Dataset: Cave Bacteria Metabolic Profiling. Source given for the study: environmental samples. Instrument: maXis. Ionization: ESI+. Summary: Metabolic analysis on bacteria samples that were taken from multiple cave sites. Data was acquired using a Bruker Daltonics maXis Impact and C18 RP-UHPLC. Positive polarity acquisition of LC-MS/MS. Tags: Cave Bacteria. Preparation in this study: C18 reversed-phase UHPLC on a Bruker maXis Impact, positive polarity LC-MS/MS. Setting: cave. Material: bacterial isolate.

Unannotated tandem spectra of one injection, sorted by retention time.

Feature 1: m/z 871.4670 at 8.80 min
- (573.2174,100)
- (299.2568,80)
- (274.9688,65)
- (871.4687,42)
- (574.2236,31)
- (300.2604,16)
- (256.9585,12)
- (555.2065,8)
- (493.2500,7)
- (575.2204,6)
- (349.0050,5)
- (276.9739,4)
- (853.4586,4)
- (195.0014,4)

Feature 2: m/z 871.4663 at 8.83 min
- (573.2193,100)
- (299.2564,91)
- (274.9682,67)
- (871.4683,38)
- (574.2204,24)
- (300.2606,20)
- (256.9565,11)
- (195.0024,8)
- (401.2043,7)
- (555.2071,7)
- (575.2225,7)
- (301.2641,6)
- (493.2485,5)
- (176.9914,5)

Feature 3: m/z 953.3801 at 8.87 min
- (299.2567,100)
- (322.8787,44)
- (637.1292,22)
- (340.8890,21)
- (313.2768,20)
- (342.9100,17)
- (566.1024,15)
- (622.1289,14)
- (619.1217,14)
- (297.2450,12)
- (109.1031,12)
- (300.2635,12)
- (324.8898,12)
- (341.8905,12)

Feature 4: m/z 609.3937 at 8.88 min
- (609.3947,100)
- (439.2650,38)
- (325.2025,25)
- (449.2867,25)
- (297.1689,25)
- (279.1564,17)
- (440.2730,16)
- (450.2815,15)
- (183.0985,13)
- (301.1416,12)
- (270.8534,11)
- (249.1215,10)
- (163.1483,10)
- (307.1888,10)

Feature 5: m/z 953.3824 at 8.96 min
- (299.2550,100)
- (340.8831,35)
- (322.8773,31)
- (300.2606,31)
- (297.2428,26)
- (591.1017,19)
- (378.9009,18)
- (366.9037,17)
- (342.9007,15)
- (324.8825,14)
- (637.1215,14)
- (619.1150,14)
- (323.8747,13)
- (645.1296,13)

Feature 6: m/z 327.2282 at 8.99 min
- (327.2269,100)
- (98.9851,14)
- (325.2058,11)
- (121.1002,10)
- (123.1156,10)
- (125.1320,10)
- (197.1253,10)
- (251.0461,10)
- (155.0628,9)
- (124.0955,9)
- (240.8797,9)
- (243.1587,9)
- (254.0776,9)
- (145.0972,9)

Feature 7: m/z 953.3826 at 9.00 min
- (299.2540,100)
- (340.8920,52)
- (297.2428,40)
- (322.8763,37)
- (313.2714,28)
- (591.1134,25)
- (619.0952,24)
- (300.2612,20)
- (394.8983,20)
- (620.1055,18)
- (366.9048,18)
- (379.9070,17)
- (789.5820,16)
- (547.0758,15)

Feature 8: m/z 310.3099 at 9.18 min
- (310.3090,100)
- (212.0319,12)
- (88.0789,12)
- (98.0604,11)
- (99.0431,11)
- (112.0346,11)
- (128.1201,10)
- (155.0851,10)
- (165.8710,10)
- (211.1645,10)
- (218.8707,10)
- (148.0694,9)
- (170.2023,9)
- (142.1600,9)

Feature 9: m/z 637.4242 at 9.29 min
- (637.4245,100)
- (325.1974,51)
- (467.2951,46)
- (477.3132,29)
- (307.1851,22)
- (335.2168,18)
- (326.2007,12)
- (468.2966,11)
- (308.1909,9)
- (478.3261,8)
- (351.2509,7)
- (467.3565,6)
- (233.1346,4)
- (429.1622,4)

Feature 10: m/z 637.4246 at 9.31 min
- (637.4254,100)
- (325.1952,43)
- (467.2943,40)
- (477.3173,37)
- (307.1852,17)
- (468.3047,15)
- (335.2198,14)
- (478.3174,13)
- (326.1976,11)
- (183.0967,9)
- (353.2256,7)
- (479.3218,6)
- (354.2331,5)
- (327.2235,5)

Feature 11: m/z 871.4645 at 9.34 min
- (573.2177,100)
- (299.2557,88)
- (274.9667,63)
- (871.4649,48)
- (300.2588,20)
- (574.2185,17)
- (256.9556,14)
- (555.2061,12)
- (349.0013,8)
- (493.2593,8)
- (401.1974,7)
- (575.2270,6)
- (195.0019,5)
- (573.3270,4)

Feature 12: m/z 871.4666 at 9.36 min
- (573.2164,100)
- (299.2558,77)
- (274.9672,52)
- (871.4633,32)
- (574.2188,25)
- (300.2597,20)
- (256.9562,10)
- (555.2006,9)
- (401.2030,7)
- (575.2186,5)
- (195.0008,5)
- (349.0006,4)
- (493.2460,4)
- (556.2065,4)

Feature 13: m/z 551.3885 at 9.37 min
- (551.3873,100)
- (381.2586,51)
- (211.1257,15)
- (382.2678,15)
- (183.0987,11)
- (353.2288,9)
- (363.2498,8)
- (284.9680,8)
- (130.0508,7)
- (289.1576,7)
- (309.1572,7)
- (326.2086,7)
- (507.3576,7)
- (195.1235,7)

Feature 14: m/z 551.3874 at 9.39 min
- (551.3873,100)
- (381.2592,65)
- (391.2762,20)
- (363.2471,15)
- (382.2615,9)
- (211.1294,8)
- (392.2755,8)
- (364.2550,7)
- (183.0997,6)
- (353.2305,6)
- (183.1407,6)
- (124.0378,6)
- (210.0737,5)
- (496.0789,5)

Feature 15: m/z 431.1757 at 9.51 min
- (431.1763,100)
- (415.1513,11)
- (416.1479,8)
- (429.2465,5)
- (231.1841,4)
- (173.1294,4)
- (95.0893,4)
- (138.1384,4)
- (373.1760,3)
- (207.1741,3)
- (179.1067,3)
- (179.1786,3)
- (233.1325,3)
- (374.2750,3)

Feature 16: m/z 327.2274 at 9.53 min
- (327.2278,100)
- (325.2151,24)
- (265.2490,21)
- (325.3267,20)
- (284.2914,17)
- (285.2717,14)
- (168.0695,12)
- (226.2213,12)
- (133.1084,11)
- (237.1336,11)
- (307.1614,11)
- (88.0770,10)
- (151.1497,10)
- (146.0589,10)

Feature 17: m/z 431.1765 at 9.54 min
- (431.1757,100)
- (429.3124,17)
- (124.0844,13)
- (416.1535,12)
- (185.1287,11)
- (81.0699,11)
- (389.3797,11)
- (117.1151,10)
- (273.1346,10)
- (327.2244,10)
- (97.1002,10)
- (400.2130,10)
- (222.0699,10)
- (279.0532,10)

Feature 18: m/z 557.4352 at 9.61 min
- (557.4353,100)
- (151.0837,2)
- (555.3815,2)
- (153.1246,2)
- (167.0814,2)
- (181.1530,2)
- (135.1203,1)
- (255.2130,1)
- (475.7234,1)
- (211.0921,1)
- (301.2090,1)
- (322.2669,1)
- (524.4449,1)
- (243.0749,1)

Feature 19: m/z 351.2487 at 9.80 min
- (284.2950,100)
- (178.1371,37)
- (130.1620,29)
- (144.1386,28)
- (137.0938,27)
- (305.2488,27)
- (214.2052,27)
- (287.2376,27)
- (116.1063,25)
- (148.1104,25)
- (166.9864,25)
- (172.1240,25)
- (233.1316,25)
- (147.0864,25)

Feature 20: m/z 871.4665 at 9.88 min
- (299.2581,100)
- (573.2168,98)
- (274.9672,66)
- (871.4689,47)
- (574.2197,30)
- (300.2605,22)
- (256.9576,20)
- (555.2079,15)
- (176.9902,9)
- (493.2403,8)
- (575.2211,7)
- (401.2024,7)
- (575.3017,6)
- (258.0246,6)

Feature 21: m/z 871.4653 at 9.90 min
- (573.2188,100)
- (299.2566,67)
- (871.4625,35)
- (274.9688,30)
- (555.2074,19)
- (574.2197,19)
- (300.2571,16)
- (493.2486,15)
- (256.9575,11)
- (575.2214,10)
- (401.2020,6)
- (176.9912,6)
- (853.4715,5)
- (348.9977,5)

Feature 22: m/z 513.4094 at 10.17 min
- (513.4085,100)
- (351.2599,8)
- (283.2965,7)
- (207.2201,7)
- (174.0069,7)
- (285.8180,6)
- (181.9507,6)
- (363.7879,6)
- (373.0805,6)
- (190.8996,6)
- (475.4044,6)
- (511.2511,6)
- (118.0852,6)
- (217.1538,6)

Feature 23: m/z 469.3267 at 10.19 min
- (469.3273,100)
- (467.5430,35)
- (208.1711,28)
- (241.1513,26)
- (182.1229,25)
- (328.2538,25)
- (332.1874,25)
- (298.3458,24)
- (301.1331,24)
- (298.1295,23)
- (329.1822,23)
- (174.0121,22)
- (185.0937,22)
- (149.0976,21)

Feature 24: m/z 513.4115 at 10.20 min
- (513.4099,100)
- (212.0869,6)
- (329.1692,6)
- (344.7374,6)
- (480.4699,6)
- (136.0700,6)
- (162.0507,6)
- (198.1340,6)
- (343.2185,6)
- (471.0702,6)
- (188.0259,6)
- (424.1088,6)
- (470.3500,6)
- (124.0913,5)

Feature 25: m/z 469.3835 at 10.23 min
- (469.3838,100)
- (168.0645,6)
- (255.0830,6)
- (191.1102,5)
- (275.3403,5)
- (249.9785,5)
- (414.8188,5)
- (318.8045,5)
- (211.1587,5)
- (151.1644,5)
- (192.1090,5)
- (220.8808,5)
- (466.5316,5)
- (301.1332,5)

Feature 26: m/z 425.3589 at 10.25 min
- (425.3571,100)
- (422.3096,11)
- (95.0855,10)
- (257.0997,9)
- (332.2961,9)
- (199.0977,9)
- (187.1491,9)
- (258.1653,8)
- (149.0433,8)
- (193.0773,8)
- (227.2421,8)
- (109.1043,8)
- (152.1362,8)
- (256.2590,8)

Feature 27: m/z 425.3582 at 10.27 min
- (425.3580,100)
- (423.3205,11)
- (173.1322,10)
- (187.0025,10)
- (93.0702,10)
- (245.1248,9)
- (409.4076,9)
- (343.2222,9)
- (215.1461,9)
- (411.1873,9)
- (101.0612,8)
- (181.0435,8)
- (289.1039,8)
- (331.2534,8)

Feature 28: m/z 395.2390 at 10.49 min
- (233.1247,100)
- (211.1416,79)
- (169.9277,51)
- (349.2370,49)
- (212.1421,48)
- (243.0939,43)
- (322.2534,42)
- (323.0958,42)
- (91.0606,41)
- (134.0945,41)
- (142.1246,39)
- (303.2320,39)
- (130.1622,38)
- (158.9985,38)

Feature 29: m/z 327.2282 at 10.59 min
- (327.2280,100)
- (325.2094,16)
- (107.0874,10)
- (228.8933,8)
- (246.1967,8)
- (194.8936,6)
- (282.1870,5)
- (192.8749,5)
- (86.1016,5)
- (230.8737,5)
- (236.8739,5)
- (158.9601,5)
- (230.9005,5)
- (267.9628,5)

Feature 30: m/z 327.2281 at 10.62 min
- (327.2281,100)
- (325.2094,15)
- (215.8911,13)
- (115.9630,10)
- (244.8886,9)
- (233.9046,7)
- (100.9574,5)
- (285.2305,5)
- (128.9610,5)
- (88.0734,5)
- (168.0621,5)
- (202.8566,5)
- (253.1757,5)
- (186.2206,5)

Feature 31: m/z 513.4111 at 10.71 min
- (513.4110,100)
- (469.3699,11)
- (470.3910,11)
- (283.2597,11)
- (256.2627,9)
- (84.0445,9)
- (233.1258,9)
- (329.1770,9)
- (328.2263,8)
- (471.3720,8)
- (105.0708,8)
- (162.9402,8)
- (209.1534,8)
- (396.0730,8)

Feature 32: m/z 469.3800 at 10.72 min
- (469.3838,100)
- (287.1729,15)
- (181.0036,7)
- (199.0272,7)
- (457.8982,6)
- (90.9811,6)
- (189.0033,6)
- (255.0961,6)
- (82.9439,6)
- (168.0699,6)
- (197.0586,6)
- (323.1104,6)
- (195.1352,5)
- (344.2252,5)

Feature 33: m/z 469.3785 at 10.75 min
- (469.3819,100)
- (287.1758,24)
- (288.1809,10)
- (339.1886,8)
- (148.9635,8)
- (334.1255,8)
- (467.5322,7)
- (467.2135,7)
- (190.1144,7)
- (158.9987,7)
- (174.9393,7)
- (336.0895,7)
- (467.2511,6)
- (141.0863,6)

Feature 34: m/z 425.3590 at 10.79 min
- (425.3587,100)
- (174.9886,17)
- (181.0539,15)
- (170.9935,14)
- (142.9969,14)
- (341.2021,13)
- (203.0185,12)
- (198.9989,11)
- (164.9943,11)
- (185.0088,11)
- (170.9743,10)
- (171.0308,10)
- (199.0278,10)
- (158.9934,9)

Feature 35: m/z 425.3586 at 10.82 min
- (425.3583,100)
- (341.1981,23)
- (174.9893,19)
- (203.0156,19)
- (199.0017,17)
- (209.0126,15)
- (155.0334,15)
- (152.9966,14)
- (339.1882,14)
- (116.9713,13)
- (181.0491,13)
- (199.0288,13)
- (189.0042,12)
- (237.1096,12)

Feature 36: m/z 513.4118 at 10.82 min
- (513.4116,100)
- (256.2617,25)
- (470.3724,18)
- (469.3806,16)
- (274.2647,13)
- (511.4586,11)
- (283.2591,10)
- (359.3609,9)
- (268.8227,8)
- (283.1029,8)
- (233.0714,8)
- (229.1642,7)
- (471.3723,7)
- (347.1040,7)

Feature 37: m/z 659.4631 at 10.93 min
- (659.4625,100)
- (419.2609,10)
- (345.1996,8)
- (351.2531,6)
- (657.5249,5)
- (472.2325,5)
- (281.1166,5)
- (339.1841,4)
- (299.1573,4)
- (213.1482,4)
- (158.9675,4)
- (109.1004,4)
- (191.1464,4)
- (335.0055,4)

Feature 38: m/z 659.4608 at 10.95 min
- (659.4619,100)
- (657.3331,11)
- (133.0859,9)
- (239.0880,8)
- (175.1286,8)
- (316.2195,7)
- (634.4446,7)
- (476.2538,7)
- (251.1495,7)
- (579.2540,7)
- (657.4758,7)
- (234.9415,7)
- (326.2336,7)
- (433.3659,7)

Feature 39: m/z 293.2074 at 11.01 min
- (117.9603,100)
- (115.9647,91)
- (133.9746,34)
- (119.9554,20)
- (229.9582,14)
- (116.9686,13)
- (131.9966,11)
- (211.9458,11)
- (118.9619,11)
- (166.1428,11)
- (209.9794,11)
- (100.9575,10)
- (121.1070,10)
- (97.9536,10)

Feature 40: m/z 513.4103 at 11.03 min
- (513.4119,100)
- (256.2653,18)
- (327.2242,10)
- (343.2230,9)
- (283.2593,8)
- (257.2647,7)
- (190.1419,7)
- (469.3744,7)
- (233.0625,7)
- (321.1377,7)
- (195.1714,7)
- (348.1234,6)
- (173.0080,6)
- (167.0742,6)

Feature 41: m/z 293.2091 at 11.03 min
- (115.9639,100)
- (117.9594,72)
- (211.9476,19)
- (229.9573,15)
- (119.9510,13)
- (82.9476,13)
- (291.2683,12)
- (161.0783,12)
- (185.9670,12)
- (248.1627,10)
- (251.9408,10)
- (133.9751,9)
- (247.9678,9)
- (235.0970,9)

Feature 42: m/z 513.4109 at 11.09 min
- (513.4092,100)
- (256.2610,23)
- (283.2619,19)
- (344.2255,15)
- (257.2630,11)
- (408.7815,11)
- (327.2255,10)
- (102.1313,10)
- (434.3185,8)
- (251.1528,8)
- (276.9033,8)
- (328.0566,8)
- (318.7856,7)
- (469.3729,7)

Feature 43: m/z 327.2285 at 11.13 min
- (327.2269,100)
- (215.8891,22)
- (233.9020,16)
- (325.2091,15)
- (220.8693,13)
- (261.8961,13)
- (243.8836,11)
- (115.9645,11)
- (240.8713,9)
- (251.9115,9)
- (202.8695,9)
- (238.8803,8)
- (130.9596,8)
- (117.9582,7)

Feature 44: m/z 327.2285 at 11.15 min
- (327.2286,100)
- (217.8878,26)
- (233.8988,23)
- (215.8881,20)
- (230.8900,19)
- (210.8810,15)
- (238.8780,14)
- (192.8705,14)
- (243.8810,14)
- (325.2127,14)
- (118.9673,14)
- (115.9622,13)
- (235.8950,12)
- (126.9665,12)

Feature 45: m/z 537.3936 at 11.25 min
- (537.3919,100)
- (535.3218,39)
- (113.1400,17)
- (345.1368,14)
- (175.0314,13)
- (256.9632,13)
- (199.0028,13)
- (193.1440,13)
- (327.2256,13)
- (289.0064,13)
- (316.1524,13)
- (471.6711,13)
- (308.1210,12)
- (231.0941,12)

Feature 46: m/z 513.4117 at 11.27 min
- (513.4107,100)
- (256.2651,26)
- (211.1275,20)
- (469.3318,14)
- (218.0751,12)
- (153.0230,12)
- (228.2245,12)
- (245.1285,11)
- (68.0353,11)
- (283.2559,11)
- (468.1811,11)
- (511.3467,11)
- (318.7876,11)
- (510.3107,10)

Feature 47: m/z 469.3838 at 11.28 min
- (469.3850,100)
- (467.5363,17)
- (287.1738,12)
- (199.0098,12)
- (466.5347,10)
- (97.9033,9)
- (188.0100,9)
- (104.0669,8)
- (269.0332,8)
- (321.0737,7)
- (423.3039,7)
- (245.1130,7)
- (190.9996,7)
- (145.1024,7)

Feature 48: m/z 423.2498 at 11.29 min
- (158.9957,100)
- (131.0009,90)
- (126.9701,81)
- (153.0212,79)
- (184.9825,77)
- (173.0094,73)
- (185.0086,70)
- (142.9969,70)
- (199.0254,69)
- (213.0398,69)
- (170.9949,67)
- (195.0621,63)
- (359.2061,57)
- (189.0070,56)

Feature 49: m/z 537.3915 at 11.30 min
- (537.3926,100)
- (535.3197,61)
- (329.2459,30)
- (325.2187,17)
- (322.1539,15)
- (125.0743,15)
- (353.2501,15)
- (174.0965,14)
- (174.0729,14)
- (137.0268,13)
- (184.9698,13)
- (181.9464,13)
- (219.1478,13)
- (273.7897,12)

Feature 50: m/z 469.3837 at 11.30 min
- (469.3842,100)
- (337.1583,16)
- (427.2719,11)
- (195.0632,9)
- (467.5518,9)
- (201.0213,9)
- (247.0275,9)
- (317.2457,9)
- (194.0227,9)
- (233.0687,9)
- (197.0477,8)
- (366.9904,8)
- (466.1233,8)
- (228.0404,8)

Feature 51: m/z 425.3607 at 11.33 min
- (425.3606,100)
- (174.9925,37)
- (199.0082,23)
- (241.0677,19)
- (341.1953,17)
- (200.9960,17)
- (213.0386,17)
- (170.9953,16)
- (189.0074,16)
- (185.0088,15)
- (191.0222,14)
- (140.9850,14)
- (153.0176,13)
- (173.0067,13)

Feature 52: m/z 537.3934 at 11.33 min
- (537.3937,100)
- (535.3224,56)
- (327.2210,17)
- (190.9001,16)
- (183.0636,12)
- (318.7913,11)
- (377.0698,11)
- (358.0137,11)
- (110.8410,11)
- (151.1527,10)
- (315.1886,10)
- (329.2511,10)
- (201.0524,10)
- (491.2672,10)

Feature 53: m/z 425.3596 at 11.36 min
- (425.3578,100)
- (199.0245,20)
- (173.0096,18)
- (189.0069,16)
- (181.0518,15)
- (213.0389,15)
- (185.0102,15)
- (184.9884,13)
- (139.9989,13)
- (115.9632,13)
- (174.9913,13)
- (339.1879,12)
- (238.1210,11)
- (156.9857,11)

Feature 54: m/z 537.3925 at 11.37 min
- (537.3941,100)
- (535.3234,27)
- (327.2224,14)
- (363.7895,8)
- (311.2858,6)
- (326.2769,6)
- (471.7964,6)
- (449.2204,6)
- (354.8020,6)
- (293.2289,5)
- (203.0527,5)
- (90.9811,5)
- (146.9134,5)
- (347.1820,5)

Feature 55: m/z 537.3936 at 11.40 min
- (537.3937,100)
- (535.3192,49)
- (158.9636,15)
- (327.2276,14)
- (175.0189,12)
- (240.1619,11)
- (409.1832,10)
- (96.9223,10)
- (115.9674,10)
- (331.9852,10)
- (301.2158,9)
- (271.1417,9)
- (362.1246,9)
- (427.1649,9)

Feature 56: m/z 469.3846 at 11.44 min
- (469.3864,100)
- (467.5355,11)
- (168.0417,11)
- (177.0093,10)
- (243.1562,9)
- (119.0487,8)
- (243.0815,8)
- (213.0496,8)
- (217.0406,8)
- (144.0174,8)
- (199.0283,7)
- (312.1292,7)
- (265.1819,7)
- (287.1727,7)

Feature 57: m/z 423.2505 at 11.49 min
- (173.0091,100)
- (170.9954,91)
- (185.0075,70)
- (176.9910,63)
- (122.9759,62)
- (167.0407,62)
- (189.0050,61)
- (230.0662,61)
- (181.0536,57)
- (421.2341,57)
- (361.2079,55)
- (116.9687,53)
- (143.0015,50)
- (181.0842,50)

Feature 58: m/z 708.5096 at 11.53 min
- (607.3885,100)
- (495.2646,89)
- (551.3291,76)
- (663.4503,60)
- (608.3922,37)
- (664.4556,33)
- (439.1956,30)
- (496.2754,26)
- (552.3315,24)
- (383.1423,12)
- (665.4683,11)
- (706.4745,10)
- (247.2056,10)
- (687.4642,10)

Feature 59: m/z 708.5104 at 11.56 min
- (551.3272,100)
- (663.4517,92)
- (607.3909,83)
- (495.2657,77)
- (664.4519,43)
- (552.3312,28)
- (439.2060,27)
- (608.3912,25)
- (665.4459,18)
- (496.2683,12)
- (497.2908,11)
- (440.2021,9)
- (363.1743,8)
- (553.3286,8)

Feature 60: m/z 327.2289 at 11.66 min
- (327.2289,100)
- (325.2115,24)
- (215.8902,24)
- (220.8624,18)
- (238.8834,14)
- (230.8599,14)
- (233.8979,13)
- (222.8687,12)
- (192.8728,12)
- (235.8913,11)
- (115.9616,11)
- (116.9692,10)
- (240.8706,9)
- (158.9602,9)
